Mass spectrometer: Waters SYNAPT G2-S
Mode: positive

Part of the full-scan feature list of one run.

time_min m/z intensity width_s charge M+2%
10.97 299.183 2.7e2 81 - -
11.05 218.108 8.8e2 115 - -
11.05 150.103 7.3e2 208 - -
11.05 666.821 5.0e2 89 - -
11.05 377.119 4.8e2 76 - -
11.05 614.809 4.5e2 51 - -
11.05 191.131 3.7e2 51 - -
11.05 150.091 3.6e2 89 - -
11.05 251.126 3.1e2 77 - -
11.05 124.076 2.6e2 59 - -
11.10 136.087 4.7e2 112 - -
11.10 277.105 4.5e2 169 - -
11.10 770.850 4.0e2 116 - -
11.10 705.509 2.9e2 44 - -
11.10 207.097 2.8e2 48 - -
11.10 556.862 2.0e2 36 - -
11.18 582.402 1.7e3 21 - -
11.18 369.299 4.0e2 116 - -
11.18 557.095 3.6e2 56 - -
11.18 376.258 2.8e2 36 - -
11.18 831.676 2.8e2 28 - -
11.24 458.273 1.3e3 20 - -
11.24 201.074 1.2e3 245 - -
11.24 239.089 7.0e2 278 - -
11.24 164.119 5.9e2 84 - -
11.24 244.924 4.2e2 51 - -
11.24 362.150 3.4e2 79 - -
11.24 312.259 3.1e2 15 - -
11.24 353.211 2.7e2 48 - -
11.24 338.109 2.5e2 56 - -
11.24 828.810 2.2e2 36 - -
11.32 367.152 9.2e2 25 - -
11.32 333.152 4.5e2 155 - -
11.32 107.967 4.2e2 44 - -
11.32 786.833 3.8e2 33 - -
11.32 577.247 3.0e2 36 - -
11.32 152.082 3.0e2 81 - -
11.32 217.081 2.8e2 33 - -
11.32 174.089 2.8e2 40 - -
11.32 292.071 2.7e2 36 - -
11.32 357.117 1.9e2 28 - -
11.38 122.097 1.6e3 225 - -
11.38 270.978 5.5e2 84 - -
11.38 383.128 4.9e2 20 - -
11.38 634.878 4.2e2 36 - -
11.38 180.113 4.0e2 99 - -
11.38 817.662 3.2e2 63 - -
11.38 138.092 2.9e2 192 - -
11.38 349.184 2.6e2 44 - -
11.38 612.181 2.4e2 53 - -
11.38 309.205 2.2e2 28 - -
11.43 138.103 1.1e3 181 - -
11.43 719.524 5.1e2 44 - -
11.43 289.156 5.1e2 33 - -
11.43 201.111 4.8e2 152 - -
11.43 157.084 4.6e2 229 - -
11.43 359.204 4.1e2 112 - -
11.43 190.097 3.9e2 128 - -
11.43 133.076 3.7e2 140 - -
11.43 137.071 3.7e2 125 - -
11.43 307.188 3.4e2 44 - -
11.43 187.144 3.0e2 28 - -
11.43 464.860 3.0e2 40 - -
11.43 302.079 2.9e2 76 - -
11.43 206.128 2.7e2 31 - -
11.43 144.928 2.4e2 140 - -
11.51 611.421 1.3e3 25 2 -
11.51 227.126 5.3e2 76 - -
11.51 373.220 4.9e2 233 - -
11.51 189.052 4.1e2 53 - -
11.51 614.810 3.9e2 20 - -
11.51 624.848 3.0e2 44 - -
11.51 173.106 2.9e2 48 - -
11.51 175.123 2.7e2 35 - -
11.51 422.883 2.7e2 84 - -
11.51 494.808 2.5e2 21 - -
11.51 179.129 2.4e2 68 - -
11.57 582.860 9.3e2 156 - -
11.57 233.079 8.2e2 212 - -
11.57 377.122 5.9e2 35 - -
11.57 845.700 4.3e2 132 - -
11.57 161.108 3.9e2 160 - -
11.57 426.829 3.5e2 36 - -
11.57 684.201 3.2e2 59 - -
11.57 178.159 2.6e2 23 - -
11.57 472.811 1.8e2 48 - -
11.65 179.064 1.4e3 237 - -
11.65 271.152 8.7e2 258 - -
11.65 818.766 5.3e2 12 - -
11.65 682.797 4.6e2 117 - -
11.65 708.807 4.4e2 125 - -
11.65 297.243 3.9e2 36 - -
11.65 703.547 3.6e2 44 - -
11.65 283.226 3.5e2 119 - -
11.65 471.286 3.2e2 28 - -
11.65 430.387 3.2e2 33 - -
11.65 455.314 3.0e2 23 - -
11.65 838.838 2.8e2 140 - -
11.65 153.112 2.5e2 31 - -
11.65 217.144 2.4e2 40 - -
